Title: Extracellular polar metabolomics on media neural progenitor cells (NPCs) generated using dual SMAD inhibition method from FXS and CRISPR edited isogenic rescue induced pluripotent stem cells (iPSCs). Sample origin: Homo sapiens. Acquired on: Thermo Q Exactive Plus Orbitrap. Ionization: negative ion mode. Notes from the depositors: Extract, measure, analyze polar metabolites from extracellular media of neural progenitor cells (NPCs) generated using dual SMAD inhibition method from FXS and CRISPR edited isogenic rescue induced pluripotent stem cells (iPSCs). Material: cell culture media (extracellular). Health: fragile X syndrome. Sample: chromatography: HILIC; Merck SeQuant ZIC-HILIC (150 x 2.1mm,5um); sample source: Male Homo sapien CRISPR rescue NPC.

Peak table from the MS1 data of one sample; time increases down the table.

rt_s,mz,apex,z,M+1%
426,154.050,6.9e4,-,-
426,114.027,6.7e4,-,-
426,170.081,6.4e4,-,-
426,220.101,6.0e4,-,-
426,311.902,1.7e5,-,-
426,360.130,7.6e4,-,-
427,155.946,6.5e5,-,-
427,78.917,3.9e5,-,-
427,171.138,1.3e5,-,-
427,222.098,1.0e5,-,-
427,221.154,8.0e4,-,-
427,117.054,7.1e4,-,-
427,298.990,6.7e4,-,-
427,136.935,6.5e4,-,-
427,247.093,1.5e5,-,-
429,71.012,4.0e5,-,-
429,74.992,2.6e5,-,-
429,148.990,1.9e5,-,-
429,361.007,1.3e5,-,-
429,145.061,1.1e5,-,-
429,172.969,1.1e5,-,-
429,159.040,8.1e4,-,-
429,367.105,7.0e4,-,-
429,111.044,6.4e4,-,-
429,221.012,6.3e4,-,-
430,200.056,2.9e5,-,-
430,239.140,2.4e5,-,-
430,165.018,1.7e5,-,-
430,148.014,1.4e5,-,-
430,118.050,1.0e5,-,-
430,95.009,7.5e4,-,-
430,212.937,7.0e4,-,-
430,207.051,6.2e4,-,-
431,91.029,7.3e5,-,-
431,133.050,5.0e5,-,-
431,173.081,3.0e5,-,-
431,212.056,7.4e4,-,-
431,153.030,7.1e4,-,-
431,136.032,6.6e4,-,-
431,170.045,6.3e4,-,-
433,90.970,2.9e5,-,-
433,164.038,2.7e5,-,-
433,147.055,6.6e4,-,-
433,96.044,6.5e4,-,-
433,364.889,1.4e5,-,-
434,91.021,2.8e5,-,-
434,154.959,8.5e4,-,-
434,224.762,7.0e4,-,-
434,366.886,6.5e4,1,18
435,258.982,8.2e5,1,8
436,91.029,6.7e5,-,-
436,222.764,1.0e5,-,-
436,297.823,7.7e4,-,-
437,408.839,2.2e5,1,19
437,94.982,1.4e5,-,-
437,212.093,1.1e5,-,-
437,334.856,1.1e5,-,-
437,120.019,1.0e5,-,-
437,174.066,1.0e5,-,-
437,178.061,9.3e4,-,-
437,338.085,9.3e4,-,-
437,158.071,9.1e4,-,-
437,314.849,8.9e4,-,-
437,96.055,7.9e4,-,-
437,89.013,7.8e4,-,-
437,136.039,6.7e4,-,-
437,335.797,6.5e4,-,-
437,299.820,6.1e4,-,-
437,257.819,4.5e5,-,-
437,255.822,4.1e5,-,-
437,259.816,1.7e5,-,-
437,301.769,8.0e4,-,-
437,221.842,6.8e4,-,-
439,142.916,5.3e5,-,-
439,140.918,5.0e5,-,-
439,245.114,1.0e5,1,8
439,213.783,8.6e4,-,-
440,255.881,3.1e5,1,16
440,176.816,2.4e5,-,-
440,333.859,1.8e5,-,-
440,180.812,1.4e5,-,-
440,167.020,1.1e5,-,-
441,199.804,6.9e5,-,-
441,178.814,3.2e5,-,-
441,297.687,2.1e5,-,-
441,256.879,2.1e5,-,-
441,158.844,1.2e5,-,-
441,323.038,8.8e4,-,-
441,255.735,8.7e4,-,-
441,213.973,8.1e4,-,-
441,295.689,7.2e4,-,-
441,250.741,7.1e4,-,-
441,251.739,6.6e4,-,-
442,299.685,1.6e5,-,-
443,293.176,3.3e5,-,-
443,157.907,2.7e5,-,-
443,167.836,2.4e5,-,-
443,164.835,1.9e5,-,-
443,210.786,1.6e5,-,-
443,253.737,1.1e5,-,-
443,298.686,9.9e4,-,-
443,184.007,7.4e4,-,-
443,325.094,7.0e4,-,-
443,258.837,6.4e4,-,-
443,328.169,1.4e5,1,17
443,239.003,1.0e5,-,-
443,348.014,6.3e4,-,-
443,417.180,6.3e4,1,19
444,253.884,2.9e5,-,-
444,208.789,2.9e5,-,-
444,155.910,2.7e5,-,-
444,201.077,2.7e5,-,-
444,206.792,1.9e5,-,-
444,201.801,1.6e5,-,-
444,130.956,1.5e5,-,-
444,171.831,1.5e5,-,-
444,170.832,1.2e5,-,-
444,207.789,1.0e5,-,-
444,170.023,9.9e4,-,-
444,356.858,9.4e4,1,31
444,232.901,9.2e4,-,-
444,211.785,9.2e4,-,-
444,135.894,9.0e4,-,-
444,436.833,6.2e4,-,-
444,346.016,6.1e4,-,-
445,230.904,1.8e5,-,-
445,253.086,1.5e5,1,7
445,292.005,6.1e4,-,-
446,134.893,7.7e5,-,-
446,91.029,6.9e5,-,-
446,136.862,2.7e5,-,-
446,169.833,2.6e5,-,-
446,213.089,2.5e5,-,-
446,116.024,2.4e5,-,-
446,212.928,2.1e5,-,-
446,191.056,1.8e5,-,-
446,203.093,1.7e5,-,-
446,133.059,1.6e5,-,-
446,209.787,1.6e5,-,-
446,374.868,1.4e5,1,36
446,199.061,1.3e5,-,-
446,203.056,1.1e5,-,-
446,118.003,9.8e4,-,-
446,153.030,9.6e4,-,-
446,205.900,9.6e4,-,-
446,218.104,8.8e4,-,-
446,229.072,8.4e4,-,-
446,222.078,7.7e4,-,-
446,220.786,9.9e4,-,-
446,257.939,6.4e4,-,-
447,209.934,8.2e5,1,13
447,172.841,5.3e5,-,-
447,163.839,5.1e5,-,-
447,165.836,5.0e5,-,-
447,314.905,3.3e5,-,-
447,144.868,2.5e5,-,-
447,136.890,2.4e5,-,-
447,313.908,2.0e5,-,-
447,166.017,1.8e5,-,-
447,168.831,1.7e5,-,-
447,218.788,1.6e5,-,-
447,178.833,1.5e5,-,-
447,180.033,1.4e5,-,-
447,362.027,1.4e5,-,-
447,364.972,1.3e5,1,38
447,421.035,8.7e4,-,-
447,389.019,6.9e4,-,-
447,338.895,6.6e4,-,-
447,363.023,5.2e5,1,14
447,336.899,3.4e5,-,-
447,423.033,6.9e4,-,-
449,116.906,6.9e5,-,-
449,129.031,5.1e5,-,-
449,166.834,4.1e5,-,-
449,140.871,2.9e5,-,-
449,207.067,2.2e5,-,-
449,335.902,9.5e4,-,-
449,295.026,9.0e4,-,-
449,223.028,8.2e4,-,-
449,312.908,7.7e5,-,-
449,371.136,1.1e5,1,17
449,371.009,6.1e4,-,-
450,275.935,1.5e5,-,-
450,337.898,9.3e4,-,-
450,333.915,6.4e4,-,-
450,267.035,1.4e5,-,-
451,91.029,4.9e5,-,-
451,311.912,1.9e5,-,-
451,260.918,1.4e5,-,-
451,200.093,1.4e5,-,-
451,212.094,1.3e5,-,-
451,78.958,1.1e5,-,-
451,277.931,9.6e4,-,-
451,135.019,9.2e4,-,-
451,249.024,6.0e4,-,-
452,510.876,1.5e5,1,29
452,441.000,9.9e4,-,-
452,396.865,7.7e4,1,21
453,276.932,5.7e5,-,-
453,287.912,5.5e5,1,13
